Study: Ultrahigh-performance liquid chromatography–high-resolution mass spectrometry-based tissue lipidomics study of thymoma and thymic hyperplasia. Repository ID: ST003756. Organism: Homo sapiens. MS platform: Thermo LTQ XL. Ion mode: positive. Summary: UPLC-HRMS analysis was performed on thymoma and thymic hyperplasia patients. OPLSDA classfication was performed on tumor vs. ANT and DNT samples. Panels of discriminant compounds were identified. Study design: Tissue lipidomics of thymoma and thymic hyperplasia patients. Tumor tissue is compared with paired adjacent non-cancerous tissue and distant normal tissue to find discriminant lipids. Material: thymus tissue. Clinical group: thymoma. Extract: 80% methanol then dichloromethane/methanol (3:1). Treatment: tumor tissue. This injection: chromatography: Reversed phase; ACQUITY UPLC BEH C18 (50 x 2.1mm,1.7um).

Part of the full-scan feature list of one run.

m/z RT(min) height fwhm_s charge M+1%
196.273 7.30 7.7e3 9 - -
785.539 7.32 3.5e4 10 1 38
785.641 7.32 3.2e4 11 - -
784.267 7.32 1.4e4 9 2 111
730.573 7.32 1.2e4 9 - -
785.444 7.32 1.0e4 8 - -
784.657 7.33 6.0e4 8 1 34
784.524 7.33 5.8e4 10 1 47
784.691 7.33 3.0e4 9 1 51
785.659 7.33 2.9e4 8 - -
214.089 7.33 1.1e4 14 - -
784.884 7.33 8.4e3 9 - -
784.626 7.35 9.6e4 12 - -
784.513 7.35 5.0e4 12 1 54
806.564 7.35 4.5e4 17 1 47
784.490 7.35 3.2e4 13 1 56
196.795 7.35 2.9e4 7 - -
784.674 7.35 2.6e4 13 1 51
736.584 7.35 2.6e4 12 - -
784.699 7.35 2.3e4 7 1 51
784.415 7.35 1.5e4 10 3 133
784.807 7.35 1.3e4 7 - -
706.541 7.35 1.1e4 11 - -
745.629 7.35 1.1e4 15 - -
838.558 7.35 9.5e3 15 - -
538.160 7.35 8.2e3 10 - -
785.516 7.36 2.5e4 13 - -
130.085 7.36 1.4e4 40 - -
727.570 7.36 9.9e3 12 - -
785.463 7.36 9.8e3 4 - -
843.625 7.36 8.5e3 12 - -
740.494 7.36 8.3e3 8 - -
784.651 7.38 5.3e4 13 - -
784.421 7.38 1.6e4 7 - -
705.644 7.38 1.2e4 9 - -
705.526 7.38 9.5e3 5 - -
784.875 7.38 9.4e3 12 - -
706.612 7.39 1.5e4 11 - -
768.586 7.39 1.4e4 12 1 50
766.485 7.39 8.8e3 12 - -
781.619 7.41 1.4e4 14 1 53
842.622 7.41 1.4e4 13 - -
792.618 7.41 1.1e4 6 - -
854.571 7.42 5.1e4 12 1 47
758.607 7.44 3.0e4 12 - -
807.633 7.44 1.8e4 14 - -
705.530 7.44 1.1e4 8 - -
706.566 7.44 1.1e4 12 - -
788.515 7.44 7.8e3 13 - -
766.505 7.45 1.8e4 12 1 39
748.585 7.45 1.2e4 21 - -
705.648 7.45 1.0e4 6 - -
766.494 7.45 7.8e3 12 - -
626.491 7.45 7.7e3 9 - -
113.107 7.47 1.9e4 15 - -
762.598 7.48 1.8e4 12 - -
810.668 7.48 1.1e4 6 - -
726.586 7.48 7.8e3 12 1 56
705.552 7.50 1.2e4 7 - -
198.687 7.50 1.2e4 7 - -
744.551 7.50 9.0e3 12 1 36
909.541 7.51 1.4e4 10 - -
767.592 7.51 1.2e4 6 - -
810.519 7.51 1.0e4 10 - -
811.633 7.51 9.6e3 11 - -
832.579 7.53 8.4e3 11 - -
904.653 7.53 8.3e3 6 - -
758.538 7.55 2.2e4 4 - -
690.542 7.55 2.1e4 9 - -
627.533 7.55 1.9e4 11 - -
100.734 7.55 1.8e4 6 - -
705.562 7.55 1.2e4 5 - -
168.122 7.55 8.8e3 22 - -
824.612 7.56 5.4e4 13 1 52
930.602 7.56 3.4e4 13 1 54
932.619 7.56 3.1e4 14 1 53
524.501 7.56 2.6e4 9 1 43
906.619 7.56 1.3e4 4 - -
810.659 7.56 9.6e3 9 - -
887.560 7.58 2.5e4 12 - -
196.793 7.58 2.2e4 6 - -
957.524 7.58 1.5e4 15 1 49
910.545 7.58 1.3e4 8 - -
429.244 7.58 9.1e3 6 - -
809.566 7.58 7.9e3 8 - -
758.539 7.59 1.5e4 8 - -
628.536 7.59 8.6e3 13 - -
766.600 7.61 2.5e4 11 1 42
766.611 7.61 1.8e4 13 1 35
808.550 7.61 9.5e3 14 - -
794.556 7.62 1.4e4 12 - -
784.387 7.62 1.1e4 6 - -
732.607 7.62 1.1e4 12 - -
494.564 7.62 9.2e3 9 - -
784.538 7.64 6.1e4 16 1 52
844.617 7.64 3.2e4 12 1 42
785.660 7.64 2.8e4 12 - -
196.799 7.64 2.4e4 4 - -
784.410 7.64 1.7e4 11 1 54
905.625 7.64 1.5e4 15 - -
